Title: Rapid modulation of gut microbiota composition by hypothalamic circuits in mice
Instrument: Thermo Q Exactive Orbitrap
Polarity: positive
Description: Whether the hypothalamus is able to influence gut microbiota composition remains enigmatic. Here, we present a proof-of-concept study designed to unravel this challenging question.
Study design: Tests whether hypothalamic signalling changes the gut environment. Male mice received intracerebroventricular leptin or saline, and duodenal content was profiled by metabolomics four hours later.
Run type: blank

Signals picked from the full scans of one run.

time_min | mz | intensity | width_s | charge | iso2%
15.41 | 304.8941 | 2.2e4 | 13 | - | -
15.41 | 139.1232 | 2.2e4 | 35 | - | -
15.41 | 116.0818 | 2.0e4 | 38 | - | -
15.41 | 197.1285 | 2.0e4 | 22 | - | -
15.46 | 114.0623 | 7.7e4 | 93 | - | -
15.46 | 154.0862 | 2.8e4 | 119 | - | -
15.46 | 195.9935 | 2.5e4 | 99 | - | -
15.46 | 158.9125 | 2.4e4 | 45 | - | -
15.52 | 72.0809 | 3.5e5 | 202 | - | -
15.52 | 83.0578 | 3.2e5 | 58 | - | -
15.52 | 227.1387 | 2.5e4 | 38 | - | -
15.57 | 84.0574 | 4.4e5 | 26 | - | -
15.57 | 155.9739 | 3.4e4 | 96 | - | -
15.57 | 202.1437 | 2.2e4 | 32 | - | -
15.57 | 75.0634 | 2.1e4 | 51 | - | -
15.57 | 225.2072 | 2.0e4 | 51 | - | -
15.57 | 95.0852 | 1.9e4 | 103 | - | -
15.68 | 123.0552 | 4.8e5 | 19 | - | -
15.68 | 110.0083 | 4.6e4 | 45 | - | -
15.68 | 135.0791 | 2.2e4 | 23 | - | -
15.68 | 104.0369 | 2.1e4 | 39 | - | -
15.68 | 348.0697 | 1.8e4 | 23 | - | -
15.73 | 168.0254 | 8.0e4 | 42 | - | -
15.73 | 249.8979 | 2.7e4 | 42 | - | -
15.73 | 195.0054 | 2.5e4 | 32 | - | -
15.73 | 186.0873 | 2.3e4 | 83 | - | -
15.73 | 372.2892 | 1.9e4 | 42 | - | -
15.73 | 106.9506 | 1.9e4 | 16 | - | -
15.73 | 156.0655 | 1.7e4 | 39 | - | -
15.73 | 142.0611 | 1.6e4 | 13 | - | -
15.79 | 152.0360 | 9.8e4 | 51 | - | -
15.79 | 230.9147 | 2.4e4 | 35 | - | -
15.79 | 198.1237 | 1.8e4 | 26 | - | -
15.79 | 193.9737 | 1.5e4 | 26 | - | -
15.84 | 123.0553 | 4.7e5 | 52 | - | -
15.84 | 165.0510 | 2.5e5 | 48 | 1 | 14
15.84 | 192.0617 | 1.2e5 | 58 | - | -
15.84 | 94.0450 | 4.1e4 | 58 | - | -
15.84 | 95.0635 | 4.0e4 | 29 | - | -
15.84 | 170.0410 | 3.9e4 | 42 | - | -
15.84 | 177.9961 | 3.6e4 | 35 | - | -
15.84 | 222.1344 | 2.6e4 | 84 | - | -
15.84 | 148.9353 | 2.6e4 | 42 | - | -
15.84 | 194.0593 | 2.5e4 | 13 | - | -
15.84 | 174.9380 | 2.2e4 | 32 | - | -
15.89 | 123.0403 | 3.3e4 | 42 | - | -
15.89 | 227.9160 | 3.0e4 | 106 | - | -
15.89 | 326.3049 | 2.4e4 | 42 | - | -
15.89 | 75.0756 | 2.0e4 | 26 | - | -
15.89 | 64.0178 | 2.0e4 | 77 | - | -
15.95 | 223.9882 | 1.5e5 | 119 | - | -
15.95 | 181.8993 | 3.1e4 | 39 | - | -
15.95 | 392.3151 | 2.3e4 | 100 | - | -
15.95 | 225.0294 | 2.1e4 | 19 | - | -
15.95 | 124.0393 | 1.6e4 | 35 | - | -
15.95 | 187.0313 | 1.4e4 | 19 | - | -
15.95 | 130.0974 | 1.3e4 | 16 | - | -
16.00 | 115.0695 | 4.5e5 | 19 | - | -
16.00 | 74.0601 | 3.9e5 | 23 | - | -
16.00 | 182.1539 | 1.7e4 | 26 | - | -
16.05 | 134.1175 | 2.3e4 | 39 | - | -
16.05 | 180.1382 | 1.8e4 | 35 | - | -
16.11 | 136.1121 | 2.5e4 | 96 | - | -
16.16 | 329.1683 | 3.5e5 | 13 | - | -
16.16 | 167.0923 | 1.5e5 | 16 | - | -
16.16 | 186.0666 | 1.4e5 | 13 | - | -
16.16 | 351.1376 | 1.2e5 | 13 | - | -
16.16 | 373.1192 | 9.4e4 | 13 | - | -
16.16 | 282.0026 | 8.2e4 | 19 | - | -
16.16 | 88.0595 | 7.4e4 | 13 | - | -
16.16 | 250.0527 | 5.7e4 | 19 | - | -
16.16 | 458.0963 | 4.5e4 | 13 | - | -
16.16 | 255.0445 | 4.5e4 | 19 | - | -
16.16 | 90.0942 | 3.0e4 | 29 | - | -
16.16 | 165.1121 | 2.0e4 | 35 | - | -
16.21 | 164.0908 | 4.0e5 | 16 | - | -
16.21 | 351.1501 | 3.7e5 | 13 | - | -
16.21 | 156.0768 | 2.2e5 | 19 | - | -
16.21 | 265.0125 | 2.0e5 | 19 | - | -
16.21 | 383.0876 | 1.8e5 | 13 | - | -
16.21 | 203.0438 | 1.5e5 | 13 | - | -
16.21 | 373.1320 | 1.4e5 | 13 | - | -
16.21 | 405.0695 | 1.4e5 | 13 | - | -
16.21 | 312.1776 | 1.1e5 | 26 | - | -
16.21 | 233.0627 | 1.1e5 | 16 | - | -
16.21 | 225.0254 | 1.1e5 | 19 | - | -
16.21 | 395.1141 | 1.0e5 | 13 | - | -
16.21 | 490.0467 | 8.5e4 | 13 | - | -
16.21 | 160.0968 | 3.8e4 | 103 | - | -
16.21 | 95.0572 | 3.7e4 | 26 | - | -
16.21 | 156.5926 | 3.5e4 | 45 | - | -
16.21 | 208.0484 | 3.4e4 | 19 | - | -
16.21 | 279.0282 | 3.2e4 | 19 | - | -
16.21 | 140.0498 | 3.0e4 | 93 | - | -
16.21 | 142.0975 | 2.8e4 | 64 | - | -
16.21 | 211.1077 | 2.6e4 | 119 | - | -
16.21 | 115.1230 | 2.1e4 | 26 | - | -
16.21 | 195.1492 | 2.0e4 | 32 | - | -
16.21 | 182.1174 | 1.9e4 | 23 | - | -
16.21 | 113.1073 | 1.8e4 | 35 | - | -
16.27 | 165.0772 | 4.5e5 | 196 | - | -
16.27 | 125.0760 | 3.1e5 | 45 | - | -
16.27 | 66.0340 | 2.1e5 | 74 | - | -
16.27 | 132.0767 | 1.6e5 | 16 | - | -
16.27 | 83.0810 | 1.5e5 | 45 | - | -
16.27 | 286.9943 | 9.0e4 | 19 | - | -
16.27 | 254.9837 | 7.6e4 | 23 | - | -
16.27 | 272.0471 | 5.9e4 | 19 | - | -
16.27 | 303.9846 | 5.8e4 | 19 | - | -
16.27 | 272.0347 | 5.4e4 | 19 | - | -
16.27 | 267.0124 | 3.8e4 | 13 | - | -
16.27 | 480.0916 | 3.7e4 | 13 | - | -
16.27 | 133.0607 | 3.1e4 | 64 | - | -
16.27 | 158.0679 | 2.7e4 | 61 | - | -
16.27 | 277.0390 | 2.7e4 | 13 | - | -
16.27 | 155.0687 | 2.5e4 | 26 | - | -
16.27 | 152.1182 | 2.4e4 | 61 | - | -
16.27 | 163.0614 | 2.2e4 | 35 | - | -
16.27 | 105.0387 | 2.0e4 | 29 | - | -
16.27 | 174.1236 | 2.0e4 | 23 | - | -
16.27 | 480.3680 | 1.9e4 | 26 | - | -
16.27 | 126.1025 | 1.7e4 | 29 | - | -
16.32 | 62.0603 | 3.1e5 | 215 | - | -
16.32 | 294.0291 | 1.4e5 | 19 | - | -
16.32 | 114.0621 | 1.2e5 | 26 | - | -
16.32 | 227.1251 | 9.8e4 | 26 | - | -
16.32 | 276.9657 | 7.9e4 | 23 | - | -
16.32 | 147.1153 | 7.5e4 | 23 | - | -
16.32 | 162.0760 | 6.9e4 | 61 | - | -
16.32 | 310.0028 | 4.4e4 | 19 | - | -
16.32 | 129.0916 | 4.2e4 | 109 | - | -
16.32 | 379.0065 | 4.1e4 | 19 | - | -
16.32 | 123.0997 | 3.8e4 | 90 | - | -
16.32 | 158.0812 | 3.1e4 | 52 | - | -
16.32 | 139.0947 | 2.8e4 | 58 | - | -
16.32 | 190.1073 | 2.6e4 | 77 | - | -
16.32 | 184.1081 | 2.5e4 | 52 | - | -
16.32 | 188.1281 | 2.3e4 | 90 | - | -
16.32 | 73.0842 | 2.1e4 | 42 | - | -
16.32 | 152.0541 | 1.8e4 | 35 | - | -
16.43 | 215.1389 | 8.2e4 | 48 | - | -
16.43 | 371.1891 | 5.0e4 | 16 | - | -
16.43 | 185.0921 | 3.5e4 | 64 | - | -
16.43 | 196.0968 | 3.0e4 | 109 | - | -
16.43 | 172.0967 | 2.7e4 | 68 | - | -
16.43 | 156.1019 | 2.5e4 | 183 | - | -
16.43 | 188.1645 | 2.3e4 | 23 | - | -
16.48 | 287.0519 | 2.6e4 | 13 | - | -
16.48 | 174.1490 | 2.2e4 | 39 | - | -
16.54 | 391.2286 | 4.9e5 | 13 | - | -
16.54 | 84.0574 | 4.5e5 | 353 | 1 | -
16.54 | 83.0629 | 3.8e5 | 29 | - | -
16.54 | 146.1652 | 2.6e5 | 16 | - | -
16.54 | 175.1191 | 2.1e5 | 13 | - | -
16.54 | 187.1313 | 1.6e5 | 13 | - | -
16.54 | 83.0803 | 1.6e5 | 29 | - | -
16.54 | 223.0828 | 1.4e5 | 19 | - | -
16.54 | 285.0516 | 1.3e5 | 13 | - | -
16.54 | 423.1660 | 1.2e5 | 13 | - | -
16.54 | 167.1036 | 1.0e5 | 13 | - | -
16.54 | 476.2066 | 7.2e4 | 13 | - | -
16.54 | 206.1059 | 6.8e4 | 13 | - | -
16.54 | 75.0752 | 6.6e4 | 19 | - | -
16.54 | 217.1545 | 3.6e4 | 80 | - | -
16.54 | 243.0857 | 3.4e4 | 16 | - | -
16.54 | 295.2263 | 3.4e4 | 42 | - | -
16.54 | 294.2271 | 3.2e4 | 308 | - | -
16.54 | 134.1175 | 3.0e4 | 32 | - | -
16.54 | 275.0962 | 2.8e4 | 13 | - | -
16.54 | 222.1123 | 2.4e4 | 55 | - | -
16.54 | 170.0811 | 2.4e4 | 129 | - | -
16.54 | 210.1235 | 2.2e4 | 77 | - | -
16.54 | 183.0877 | 1.9e4 | 68 | - | -
16.59 | 292.0864 | 2.9e5 | 23 | - | -
16.59 | 229.0910 | 2.5e5 | 19 | - | -
16.59 | 270.1044 | 2.4e5 | 19 | - | -
16.59 | 307.0336 | 9.0e4 | 16 | - | -
16.59 | 297.0047 | 5.0e4 | 16 | - | -
16.59 | 343.0682 | 4.7e4 | 16 | - | -
16.59 | 302.0417 | 4.4e4 | 13 | - | -
16.59 | 213.1233 | 4.1e4 | 74 | - | -
16.59 | 324.0237 | 4.0e4 | 16 | - | -
16.59 | 245.0647 | 3.9e4 | 16 | - | -
16.59 | 316.0493 | 3.6e4 | 13 | - | -
16.59 | 231.1701 | 3.6e4 | 52 | - | -
16.59 | 206.1119 | 2.9e4 | 13 | - | -
16.59 | 275.0229 | 2.4e4 | 16 | - | -
16.59 | 91.0883 | 2.1e4 | 29 | - | -
16.59 | 202.1436 | 2.0e4 | 23 | - | -
16.59 | 168.1132 | 2.0e4 | 29 | - | -
16.59 | 122.0712 | 1.9e4 | 42 | - | -
16.65 | 377.0640 | 6.3e4 | 23 | - | -
16.65 | 124.1121 | 1.8e4 | 26 | - | -
16.65 | 224.1392 | 1.6e4 | 19 | - | -
16.75 | 192.9444 | 2.2e5 | 16 | - | -
16.75 | 165.9254 | 1.1e5 | 13 | - | -
16.75 | 158.9640 | 8.9e4 | 22 | - | -
16.75 | 209.0518 | 8.9e4 | 22 | - | -
16.75 | 110.0599 | 7.9e4 | 363 | - | -
16.75 | 142.9480 | 5.0e4 | 13 | - | -
